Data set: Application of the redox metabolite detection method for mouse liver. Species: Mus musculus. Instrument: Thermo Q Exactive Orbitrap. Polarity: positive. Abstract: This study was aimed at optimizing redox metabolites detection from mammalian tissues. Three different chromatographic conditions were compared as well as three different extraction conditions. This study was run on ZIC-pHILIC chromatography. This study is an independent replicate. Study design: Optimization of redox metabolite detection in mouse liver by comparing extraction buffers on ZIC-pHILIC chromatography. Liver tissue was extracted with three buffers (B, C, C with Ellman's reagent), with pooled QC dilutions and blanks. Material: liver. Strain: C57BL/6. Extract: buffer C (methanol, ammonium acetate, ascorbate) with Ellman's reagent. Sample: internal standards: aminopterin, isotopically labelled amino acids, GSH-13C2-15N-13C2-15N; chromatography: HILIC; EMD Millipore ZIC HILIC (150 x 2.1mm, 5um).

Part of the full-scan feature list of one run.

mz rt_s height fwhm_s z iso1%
225.196 253 3.3e4 29 - -
198.112 253 3.1e4 22 - -
260.160 255 2.0e5 32 - -
245.113 255 2.0e5 21 - -
160.133 255 8.4e4 19 - -
296.135 255 6.6e4 13 - -
401.114 255 6.3e4 32 - -
115.112 255 4.4e4 80 - -
191.067 255 3.8e4 22 - -
740.522 255 3.4e4 19 - -
112.076 255 3.4e4 25 - -
262.176 256 1.0e5 18 - -
275.015 256 7.4e4 21 - -
496.939 256 5.6e4 28 - -
425.287 256 3.5e4 41 - -
837.771 258 4.5e4 41 - -
768.706 258 4.1e4 25 - -
233.174 258 4.1e4 24 - -
180.087 259 3.4e5 35 - -
572.488 259 2.9e5 106 - -
904.830 259 1.6e5 76 - -
202.107 259 1.3e5 21 - -
837.917 259 1.2e5 43 - -
274.164 259 1.2e5 21 - -
465.377 259 8.6e4 28 - -
327.078 259 5.8e4 163 - -
462.063 259 5.7e4 18 - -
853.891 259 5.4e4 50 - -
488.301 259 5.4e4 73 - -
234.185 259 5.1e4 153 - -
362.211 259 4.5e4 91 - -
378.357 259 4.3e4 9 - -
112.051 259 4.2e4 15 - -
316.150 259 4.2e4 18 - -
782.721 259 4.2e4 35 - -
178.035 259 4.0e4 53 - -
804.552 259 3.9e4 21 - -
654.566 259 3.6e4 34 - -
358.201 259 3.6e4 36 - -
880.826 259 3.4e4 15 - -
290.207 261 6.1e4 15 - -
852.798 261 5.8e4 79 - -
184.097 261 5.4e4 19 - -
426.210 261 4.8e4 25 - -
520.436 261 4.8e4 107 - -
174.992 261 3.3e4 19 - -
422.384 264 2.9e4 22 - -
242.099 265 7.6e4 18 - -
712.643 265 4.7e4 68 - -
611.183 265 4.4e4 30 - -
833.587 265 4.2e4 32 - -
186.149 265 3.2e4 33 - -
116.107 265 3.0e4 21 - -
836.914 267 3.6e5 50 - -
157.170 267 2.2e5 52 - -
852.888 267 1.7e5 47 - -
930.847 267 1.4e5 85 1 72
848.768 267 1.0e5 52 - -
905.835 267 9.4e4 74 1 73
838.912 267 8.3e4 44 - -
864.799 267 5.3e4 67 1 69
862.783 267 4.9e4 74 - -
854.886 267 4.7e4 49 - -
766.690 267 4.7e4 34 - -
838.782 267 4.6e4 65 - -
449.293 267 4.1e4 12 - -
475.953 267 3.9e4 10 - -
149.013 267 3.8e4 69 - -
795.725 267 3.5e4 31 - -
825.772 267 3.5e4 42 - -
333.299 267 3.3e4 13 - -
357.283 267 3.2e4 10 - -
876.800 268 1.9e5 70 1 56
492.405 268 1.4e5 119 - -
573.491 268 1.1e5 91 - -
822.754 268 1.0e5 47 - -
416.213 268 6.3e4 39 - -
474.009 268 6.0e4 31 - -
601.522 268 4.1e4 71 - -
101.060 268 4.1e4 24 - -
477.398 268 4.1e4 76 - -
208.191 268 3.9e4 16 - -
253.180 268 3.7e4 24 - -
463.147 268 3.6e4 24 - -
821.741 268 3.3e4 13 - -
346.310 268 3.3e4 12 - -
441.946 268 2.8e4 21 - -
143.081 270 1.7e5 46 - -
878.814 270 1.2e5 74 1 54
215.139 270 7.6e4 53 - -
176.092 270 5.7e4 33 - -
119.035 270 4.4e4 13 - -
126.066 270 3.3e4 22 - -
138.091 270 2.8e4 15 - -
289.055 271 1.8e5 19 - -
246.144 271 7.1e4 91 - -
346.222 271 6.6e4 34 - -
169.170 271 5.2e4 93 - -
153.091 271 3.4e4 126 - -
792.706 271 3.3e4 28 - -
203.103 273 2.1e5 21 - -
334.113 273 1.3e5 19 - -
137.059 273 1.0e5 19 - -
444.308 273 3.0e4 22 - -
417.377 273 2.7e4 15 - -
928.831 274 5.2e4 80 - -
200.164 274 4.6e4 80 - -
370.432 274 4.1e4 72 - -
126.022 274 3.6e4 13 - -
192.102 274 2.8e4 9 - -
607.968 276 9.0e4 22 - -
380.241 276 6.1e4 162 - -
173.092 276 4.4e4 24 - -
229.235 276 3.1e4 22 - -
74.099 277 5.5e4 15 - -
213.090 277 5.5e4 22 - -
138.055 277 5.1e4 52 - -
168.123 277 3.7e4 31 - -
171.076 279 2.5e5 25 - -
211.169 279 3.7e4 66 - -
190.014 280 6.8e4 19 - -
804.943 280 6.8e4 22 - -
155.154 280 4.5e4 114 - -
657.585 280 3.8e4 24 - -
211.996 280 3.4e4 15 - -
178.035 280 2.7e4 19 - -
218.149 281 7.4e4 6 - -
408.971 281 6.8e4 28 - -
823.756 281 5.9e4 80 - -
305.268 281 5.8e4 162 - -
452.394 281 4.7e4 57 - -
623.942 281 3.7e4 12 - -
146.081 281 3.5e4 22 - -
225.196 281 3.5e4 12 - -
169.134 281 3.4e4 24 - -
427.139 283 2.4e5 25 1 24
379.237 283 2.1e5 224 - -
448.290 283 1.6e5 98 - -
403.232 283 1.6e5 223 1 26
476.394 283 1.2e5 85 - -
354.285 283 5.5e4 145 - -
866.194 283 5.1e4 63 - -
281.099 283 4.4e4 16 - -
191.111 283 3.7e4 13 - -
846.752 283 3.1e4 33 - -
311.164 284 3.3e5 222 - -
344.206 284 1.3e5 27 - -
175.107 284 5.9e4 31 - -
245.149 284 5.6e4 37 - -
358.979 284 5.5e4 101 - -
621.439 284 4.9e4 117 - -
242.284 284 4.3e4 12 - -
150.027 284 4.1e4 31 - -
167.107 284 3.9e4 19 - -
305.171 284 3.1e4 27 - -
438.092 286 2.4e5 25 - -
166.073 286 1.8e5 22 - -
166.078 286 1.1e5 15 - -
85.028 286 7.1e4 21 - -
148.025 286 5.9e4 101 - -
159.065 286 5.3e4 22 - -
206.067 286 4.2e4 122 - -
115.063 286 4.1e4 13 - -
186.185 286 3.9e4 63 - -
733.556 286 3.7e4 16 - -
139.112 286 3.7e4 12 - -
115.075 286 3.5e4 16 - -
431.384 287 8.5e4 91 - -
146.118 287 6.1e4 27 - -
95.060 287 5.6e4 22 - -
218.153 287 5.1e4 10 - -
99.055 287 3.4e4 10 - -
125.071 289 1.8e5 106 - -
440.089 289 7.2e4 24 - -
242.222 289 6.7e4 68 - -
588.447 289 6.7e4 109 - -
120.076 289 6.0e4 15 - -
193.083 289 4.4e4 16 - -
250.188 289 4.1e4 61 - -
144.102 289 3.6e4 15 - -
187.108 290 9.1e4 33 - -
298.114 290 8.9e4 21 - -
158.110 290 5.7e4 16 - -
271.038 290 4.3e4 22 - -
449.009 290 4.0e4 18 - -
112.051 290 3.4e4 16 - -
463.147 290 3.2e4 49 - -
439.096 292 5.4e4 18 - -
107.049 292 5.1e4 24 - -
354.124 292 5.0e4 91 - -
218.124 292 5.0e4 22 - -
203.183 292 4.9e4 123 - -
489.360 292 4.6e4 98 - -
121.078 292 4.5e4 13 - -
77.038 292 4.1e4 15 - -
686.014 292 4.1e4 16 - -
519.114 292 4.1e4 10 - -
114.055 292 3.5e4 18 - -
159.157 292 3.2e4 36 - -
768.705 292 3.0e4 15 - -
103.054 293 2.8e5 19 - -
149.060 293 2.0e5 22 - -
301.048 293 1.9e5 39 - -
118.065 293 1.7e5 19 - -
166.079 293 1.6e5 18 - -
131.049 293 1.4e5 19 - -
166.081 293 1.4e5 13 - -
308.117 293 1.3e5 25 - -
255.145 293 1.2e5 30 - -
166.097 293 7.9e4 58 - -
167.083 293 7.6e4 22 - -
245.076 293 6.9e4 22 - -
630.048 293 6.4e4 59 - -
214.253 293 4.9e4 107 - -
151.112 293 4.3e4 25 - -
169.133 293 4.0e4 51 - -
496.421 293 3.5e4 16 - -
317.149 293 3.4e4 9 - -
198.112 293 3.3e4 15 - -
113.035 295 2.4e5 21 - -
241.154 295 1.2e5 39 - -
371.032 295 9.9e4 19 - -
168.090 295 6.6e4 19 - -
454.066 295 5.4e4 24 - -
128.101 295 4.3e4 16 - -
614.483 295 4.3e4 129 - -
141.091 295 3.8e4 48 - -
166.029 295 3.6e4 12 - -
190.086 296 1.1e5 22 - -
158.124 296 7.0e4 10 - -
175.111 296 7.0e4 15 - -
250.051 296 5.0e4 55 - -
91.054 296 4.8e4 36 - -
267.058 296 4.1e4 13 - -
834.752 296 3.8e4 12 - -
338.087 296 3.7e4 13 - -
186.149 296 3.1e4 6 - -
115.075 296 2.8e4 12 - -
685.012 298 1.2e5 22 - -
138.103 298 6.1e4 15 - -
117.102 298 5.6e4 103 - -
318.191 298 5.2e4 22 - -
139.018 298 5.1e4 103 - -
122.087 298 4.0e4 12 - -
173.067 299 1.3e5 21 - -
333.300 299 3.5e4 9 - -
277.237 299 3.1e4 27 - -
229.154 301 1.9e5 22 - -
289.175 301 6.4e4 19 - -
275.258 301 3.9e4 43 - -
766.689 301 3.1e4 19 - -
75.093 301 3.0e4 15 - -
215.158 302 5.3e4 171 - -
289.040 304 5.9e4 22 - -
449.293 304 4.2e4 69 - -
302.124 305 1.0e5 13 - -
312.167 305 8.7e4 211 - -
253.117 305 7.2e4 24 - -
360.201 305 5.3e4 33 - -
510.311 305 3.1e4 28 - -
740.675 305 3.1e4 12 - -
535.265 305 2.7e4 33 - -
574.494 305 2.6e4 16 - -
254.124 307 3.7e5 21 1 10
429.132 307 9.7e4 27 - -
139.098 307 8.8e4 21 - -
330.059 307 6.3e4 21 - -
493.408 307 6.2e4 40 - -
875.787 307 4.5e4 21 - -
99.055 307 4.3e4 51 - -
284.331 307 4.2e4 33 - -
305.303 307 4.1e4 52 - -
370.431 307 3.4e4 30 - -
177.055 307 2.9e4 10 - -
284.196 308 2.6e5 101 1 17
130.086 308 2.4e5 40 - -
130.123 308 1.6e5 16 - -
137.039 308 1.1e5 22 - -
372.186 308 6.8e4 34 - -
225.087 308 4.7e4 13 - -
231.097 308 4.4e4 33 - -
233.174 308 3.5e4 24 - -
246.133 308 3.5e4 13 - -
155.118 308 3.1e4 12 - -
629.553 308 2.9e4 27 - -
201.087 310 2.3e5 37 - -
255.091 310 2.3e5 25 - -
137.050 310 8.8e4 22 - -
120.066 310 7.1e4 48 - -
137.053 310 6.5e4 15 - -
142.123 310 5.3e4 64 - -
378.357 310 4.9e4 55 - -
137.038 310 4.2e4 19 - -
167.107 310 3.5e4 49 - -
332.999 310 2.8e4 19 - -
158.190 310 2.7e4 15 - -
440.943 311 3.4e5 63 1 16
435.300 311 6.8e4 85 - -
119.035 311 6.3e4 21 - -
166.097 311 5.8e4 60 - -
137.055 311 4.6e4 13 - -
150.027 311 4.5e4 37 - -
240.109 311 4.5e4 19 - -
306.300 311 3.6e4 84 - -
172.141 311 3.0e4 19 - -
416.214 311 2.9e4 21 - -
405.300 311 2.8e4 18 - -
138.091 311 2.6e4 15 - -
303.071 313 2.5e5 31 - -
143.154 313 7.8e4 39 - -
240.142 313 5.9e4 127 - -
275.258 313 3.8e4 13 - -
213.123 313 3.7e4 36 - -
229.118 313 3.1e4 39 - -
174.112 313 2.9e4 24 - -
364.136 314 5.4e4 95 - -
201.052 314 5.0e4 28 - -
173.119 314 4.7e4 123 - -
291.253 314 4.4e4 82 - -
220.182 314 3.2e4 36 - -
337.143 314 3.1e4 16 - -
305.171 314 2.9e4 15 - -
159.157 314 2.8e4 10 - -
339.264 316 1.3e5 100 1 22
858.896 316 6.6e4 60 - -
198.113 316 3.7e4 19 - -
360.977 316 3.5e4 60 - -
752.513 316 2.8e4 22 - -
473.102 316 2.7e4 9 - -
137.040 317 1.8e5 21 - -
112.051 317 9.2e4 19 - -
289.273 317 4.9e4 111 - -
183.101 317 4.5e4 43 - -
200.092 317 4.0e4 24 - -
116.107 317 3.9e4 57 - -
448.350 317 3.4e4 9 - -
149.013 317 2.8e4 28 - -
175.002 319 1.4e5 19 - -
437.345 319 9.7e4 110 - -
137.088 319 5.1e4 16 - -
174.992 319 4.0e4 48 - -
442.939 319 3.7e4 36 - -
164.067 319 3.2e4 10 - -
407.269 320 2.5e5 106 - -
244.111 320 1.6e5 19 - -
295.066 320 1.4e5 12 - -
200.128 320 5.8e4 31 - -
362.086 320 5.1e4 30 - -
200.054 320 5.1e4 16 - -
462.925 320 4.3e4 37 - -
169.097 320 3.9e4 13 - -
252.159 320 3.7e4 64 - -
144.094 322 4.7e4 19 - -
444.308 322 4.0e4 31 - -
665.465 322 3.3e4 19 - -
322.258 323 3.5e4 39 - -
177.091 323 3.0e4 21 - -
240.078 325 2.2e5 7 - -
220.118 325 2.0e5 7 - -
445.978 325 1.9e5 6 - -
416.110 325 1.9e5 6 - -
250.093 325 1.9e5 6 - -
144.095 325 9.2e4 21 - -
325.053 325 7.6e4 31 - -
230.095 325 6.6e4 43 - -
127.039 325 4.9e4 28 - -
200.165 325 3.9e4 58 - -
186.149 325 3.7e4 40 - -
712.643 325 3.4e4 22 - -
268.140 326 1.4e5 15 - -
173.092 326 1.3e5 22 - -
178.086 326 8.0e4 21 - -
111.055 326 5.8e4 30 - -
129.066 326 4.7e4 30 - -
616.477 326 4.0e4 24 - -
168.138 326 3.2e4 22 - -
256.097 328 9.1e4 21 - -
556.441 328 4.7e4 70 - -
117.139 328 4.4e4 58 - -
72.081 328 4.0e4 58 - -
159.149 328 3.5e4 27 - -
186.185 329 2.9e4 22 - -
193.143 331 7.1e4 122 - -
410.186 331 3.0e4 7 - -
228.098 332 1.7e5 34 - -
209.092 332 1.0e5 22 - -
145.099 332 8.9e4 19 - -
358.201 332 4.6e4 34 - -
168.123 332 4.1e4 15 - -
225.196 332 3.5e4 22 - -
240.180 332 2.6e4 19 - -
74.098 334 5.4e4 18 - -
602.462 334 4.9e4 15 - -
370.233 334 4.3e4 12 - -
102.055 334 2.8e4 12 - -
259.103 335 1.2e5 19 - -
216.058 335 3.1e4 9 - -
192.066 335 2.9e4 15 - -
144.107 337 9.2e4 21 - -
321.041 337 5.8e4 16 - -
